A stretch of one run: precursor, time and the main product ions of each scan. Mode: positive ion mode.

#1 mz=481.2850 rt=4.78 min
481.284(75)
370.203(3)
369.200(22)
368.197(100)
268.139(6)
255.124(5)
254.122(29)
155.047(6)

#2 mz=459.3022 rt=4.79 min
328.204(3)
214.127(14)
201.150(4)
200.147(29)
187.133(14)
186.130(100)
132.077(7)
86.066(13)
72.048(17)

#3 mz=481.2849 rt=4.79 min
481.285(73)
369.200(20)
368.197(100)
268.139(6)
255.125(4)
254.122(28)
155.046(5)

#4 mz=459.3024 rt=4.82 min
214.127(15)
200.148(4)
187.133(15)
186.130(100)
132.077(8)
86.066(6)
72.048(19)

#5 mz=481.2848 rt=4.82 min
481.284(77)
369.200(19)
368.196(100)
255.128(6)
254.122(35)
155.046(6)

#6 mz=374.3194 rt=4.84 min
374.318(4)
359.191(4)
358.188(18)
343.163(13)
319.125(4)
256.222(17)
255.218(100)
211.061(4)

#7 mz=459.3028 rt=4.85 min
368.211(5)
328.203(4)
214.126(12)
200.144(3)
187.132(16)
186.129(100)
167.003(3)
132.079(7)
84.050(4)
72.048(18)

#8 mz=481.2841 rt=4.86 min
481.284(79)
479.198(3)
461.188(6)
370.201(4)
369.196(20)
368.198(100)
367.217(4)
308.283(4)
255.122(4)
254.124(33)
177.070(5)
171.042(5)
155.045(7)
140.045(4)

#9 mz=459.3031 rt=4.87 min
459.303(6)
214.127(16)
200.144(8)
187.132(11)
186.130(100)
132.077(6)
72.048(9)

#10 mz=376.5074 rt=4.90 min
374.320(11)
360.186(7)
359.193(19)
358.188(83)
351.184(5)
344.164(8)
343.164(33)
333.177(7)
319.130(19)
256.221(16)
255.218(100)
223.037(7)
213.060(4)
211.061(19)
185.009(5)
167.001(6)
154.991(6)
148.989(12)
130.976(16)
120.062(5)
110.045(5)

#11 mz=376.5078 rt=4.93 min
360.188(7)
359.192(32)
358.188(100)
344.169(8)
343.162(31)
334.176(6)
333.176(14)
319.126(18)
318.190(7)
302.121(6)
287.097(6)
283.063(6)
255.216(30)
223.030(9)
212.069(9)
211.060(29)
167.002(7)
154.989(6)
148.991(15)
140.044(6)
130.977(25)
129.081(6)
70.033(6)

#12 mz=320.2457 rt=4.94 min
320.243(8)
171.043(5)
170.074(4)
166.066(18)
155.058(4)
149.036(4)
148.991(5)
137.071(4)
131.024(4)
130.979(10)
121.060(4)
120.054(100)

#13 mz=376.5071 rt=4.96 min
360.179(11)
359.196(24)
358.189(100)
343.165(27)
333.184(8)
319.217(11)
319.125(25)
317.190(8)
269.234(13)
255.215(42)
223.034(32)
213.059(9)
211.062(16)
167.002(19)
154.993(9)
148.987(23)
130.977(36)
112.963(9)

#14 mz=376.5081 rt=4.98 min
374.326(11)
359.197(26)
358.188(100)
344.162(10)
343.165(57)
319.125(23)
269.238(13)
255.219(15)
246.983(9)
223.032(19)
211.062(39)
166.999(18)
148.992(20)
148.053(10)
134.970(10)
130.976(35)

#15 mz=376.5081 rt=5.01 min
360.192(7)
359.193(17)
358.188(100)
344.173(7)
343.164(23)
319.122(10)
302.125(8)
255.219(10)
223.033(22)
211.063(25)
179.035(15)
171.042(11)
148.991(26)
148.053(10)
133.081(8)
132.075(13)
130.976(23)
129.077(9)
119.059(7)
86.031(9)

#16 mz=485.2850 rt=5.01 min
483.295(6)
483.255(4)
315.270(5)
314.267(20)
313.265(100)
239.223(7)
177.070(14)
173.001(4)
171.043(9)
154.990(7)
130.978(5)
98.956(7)

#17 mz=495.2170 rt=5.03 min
495.216(100)
478.213(4)
440.154(5)
439.153(11)
374.179(3)
373.177(5)
211.062(9)
184.055(4)
179.086(2)
171.042(2)
154.994(4)
106.009(3)
105.006(65)

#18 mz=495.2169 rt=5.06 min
495.217(100)
478.213(6)
440.156(5)
439.152(13)
374.182(3)
373.176(5)
211.061(14)
195.066(2)
154.994(3)
106.009(5)
105.006(66)

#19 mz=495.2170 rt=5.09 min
495.217(100)
479.216(2)
478.212(5)
440.156(4)
439.152(15)
374.181(3)
373.175(4)
212.064(2)
211.062(14)
195.066(2)
154.994(3)
106.009(5)
105.005(65)

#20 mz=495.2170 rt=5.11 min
495.217(100)
479.215(2)
478.213(5)
440.155(4)
439.152(15)
374.183(3)
373.175(4)
211.062(15)
195.066(3)
154.994(3)
106.009(7)
105.006(71)

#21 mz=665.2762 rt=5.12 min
519.201(10)
518.202(36)
517.200(100)
171.043(20)

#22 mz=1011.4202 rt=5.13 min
519.201(10)
518.204(30)
517.199(100)
344.150(8)

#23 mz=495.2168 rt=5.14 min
495.216(100)
493.307(4)
478.213(5)
440.158(5)
439.152(18)
374.183(4)
373.175(5)
211.062(17)
195.065(3)
154.995(3)
106.009(5)
105.006(77)

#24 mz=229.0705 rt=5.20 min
167.001(6)
148.991(12)
148.064(6)
130.977(30)
106.008(7)
105.006(100)
100.962(5)
98.946(10)
95.020(9)
77.006(10)

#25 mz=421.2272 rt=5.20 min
421.226(100)
419.180(38)
322.137(17)
321.134(93)
222.039(5)
221.039(31)
205.018(7)
203.024(27)
167.004(9)
148.990(20)
146.959(44)
141.065(5)
140.048(5)
130.977(31)
114.102(10)

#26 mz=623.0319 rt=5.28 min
623.031(100)
558.015(32)
541.007(11)
540.004(92)
477.986(34)
475.989(20)
457.980(5)
455.983(17)
415.966(13)
413.971(11)
393.964(19)
353.948(4)
351.951(7)
331.944(10)
289.931(6)

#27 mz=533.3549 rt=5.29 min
533.353(100)
531.362(12)
422.229(4)
421.229(7)
404.201(7)
171.042(5)

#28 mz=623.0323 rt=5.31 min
623.032(100)
558.015(34)
541.006(9)
540.004(100)
477.986(40)
475.990(22)
457.981(7)
455.983(21)
415.967(12)
413.971(14)
393.964(22)
353.947(5)
351.953(9)
333.938(5)
331.944(10)
291.926(5)
290.915(4)
289.933(6)
269.925(4)

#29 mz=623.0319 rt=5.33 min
623.031(100)
558.015(39)
541.006(11)
540.004(100)
477.986(40)
475.990(23)
457.978(7)
455.984(22)
415.965(17)
413.971(16)
393.964(24)
373.959(4)
353.948(4)
351.951(9)
333.940(4)
331.944(12)
290.917(4)
289.932(8)
269.924(5)

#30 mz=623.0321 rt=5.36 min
623.031(100)
558.015(36)
541.007(10)
540.004(94)
477.986(36)
475.991(21)
457.978(6)
455.982(19)
415.966(12)
413.970(14)
395.961(4)
393.963(22)
353.947(4)
351.952(7)
333.940(4)
331.944(11)
329.948(4)
289.932(6)

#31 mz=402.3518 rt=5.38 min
402.351(5)
386.222(4)
344.205(10)
297.263(5)
285.258(4)
284.254(24)
283.252(100)

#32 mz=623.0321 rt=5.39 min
623.032(100)
558.015(31)
541.006(11)
540.005(94)
477.985(38)
475.990(21)
457.980(6)
455.983(19)
415.966(13)
413.971(14)
393.965(22)
373.957(4)
353.948(5)
351.951(8)
331.944(11)
329.949(5)
291.927(4)
290.916(4)
289.931(7)
269.925(5)
125.967(4)

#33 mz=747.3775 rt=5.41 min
747.377(100)
731.371(1)
730.375(2)
693.313(1)
692.318(1)
691.317(2)
584.260(1)
583.253(1)
569.284(1)
568.283(3)
567.253(1)
566.256(1)
538.306(1)
537.301(2)
536.290(1)
535.279(1)
534.278(1)
520.296(1)
519.289(1)
518.284(2)
517.275(1)
489.281(1)
462.219(1)
372.165(1)
371.158(1)
354.154(1)
353.146(1)
315.096(1)
211.060(2)
195.066(1)

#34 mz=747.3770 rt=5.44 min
747.377(100)
731.377(1)
730.375(2)
692.318(2)
691.314(3)
584.262(1)
583.257(1)
569.280(1)
568.286(3)
567.255(1)
566.253(1)
538.304(1)
537.302(3)
536.287(1)
535.282(1)
534.280(1)
520.292(1)
519.287(1)
518.280(2)
517.274(2)
489.278(2)
462.219(1)
372.169(1)
371.159(1)
353.148(1)
315.096(1)
294.185(1)
285.136(1)
211.061(3)
195.066(2)

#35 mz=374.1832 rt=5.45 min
374.182(100)
367.175(3)
366.684(11)
366.182(29)
365.680(65)
359.663(5)
359.171(14)
358.671(48)
358.171(90)
357.178(7)
350.668(7)
350.169(18)
349.668(26)
346.650(9)
346.150(9)
345.153(9)
344.657(12)
344.151(16)
342.659(4)
342.156(6)
330.139(6)
299.101(3)
283.250(9)
211.062(4)
179.031(4)
165.071(4)
150.077(5)
149.072(25)
148.065(6)
130.976(4)
121.040(3)

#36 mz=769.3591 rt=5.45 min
769.358(100)
755.360(2)
754.350(5)
753.360(13)
752.357(34)
751.349(16)
695.287(2)
591.266(1)
590.268(3)
575.278(2)
574.271(5)
559.281(5)
559.244(2)
558.276(11)
557.255(2)
556.261(7)
544.265(2)
543.262(2)
541.273(1)
540.259(1)
515.226(1)
510.462(3)
509.459(4)
427.135(1)

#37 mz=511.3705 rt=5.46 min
509.447(5)
509.310(96)
508.327(14)
508.286(5)
467.192(6)
455.198(8)
411.175(5)
365.204(7)
364.202(13)
342.298(6)
341.295(22)
336.211(11)
311.283(15)
309.268(11)
270.086(5)
253.073(18)
252.072(82)
251.086(6)
234.061(47)
225.081(5)
224.075(68)
207.067(19)
206.063(100)
192.048(5)
191.049(5)
189.036(6)
179.065(8)
178.067(42)
164.109(6)
163.056(12)
161.038(15)
142.914(6)
135.053(5)
133.040(14)

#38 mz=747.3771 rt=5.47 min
747.377(100)
732.373(1)
731.377(1)
730.372(2)
715.354(1)
693.315(1)
692.319(1)
691.315(3)
584.261(1)
583.253(1)
569.285(1)
568.288(2)
567.253(1)
566.248(1)
538.297(1)
537.300(3)
535.284(1)
534.280(2)
520.295(1)
519.295(1)
518.284(2)
517.274(2)
490.284(1)
489.276(2)
479.219(1)
371.159(1)
353.150(1)
285.138(1)
211.061(3)
195.065(2)
194.980(1)

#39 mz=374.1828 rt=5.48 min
374.184(84)
372.228(8)
367.179(6)
366.683(10)
366.184(34)
365.681(47)
359.676(7)
359.170(24)
358.671(43)
358.170(100)
358.126(7)
357.685(7)
357.176(7)
350.666(7)
350.167(11)
349.669(22)
346.653(6)
346.154(18)
345.152(6)
344.654(11)
344.157(15)
343.158(8)
342.658(7)
342.157(5)
330.135(11)
283.250(11)
212.067(6)
195.066(14)
163.090(5)
159.096(5)
149.073(24)
148.066(6)
131.061(6)
130.978(4)
121.038(5)

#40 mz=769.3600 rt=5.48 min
769.359(100)
767.393(3)
754.363(4)
753.362(12)
752.357(17)
751.349(6)
574.274(5)
558.274(4)
556.256(4)
510.460(4)
509.453(18)
455.195(3)
428.144(3)
427.146(10)
270.901(3)
229.144(3)
194.984(4)

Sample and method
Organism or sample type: Bacillus sp.
Mass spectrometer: impact HD
Medium: TSB
Material: culture extract of skin isolate
Setting: human skin isolate
Extract: SPE HLB, 100% MeOH elution
Data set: Human Skin Microbiome Isolates
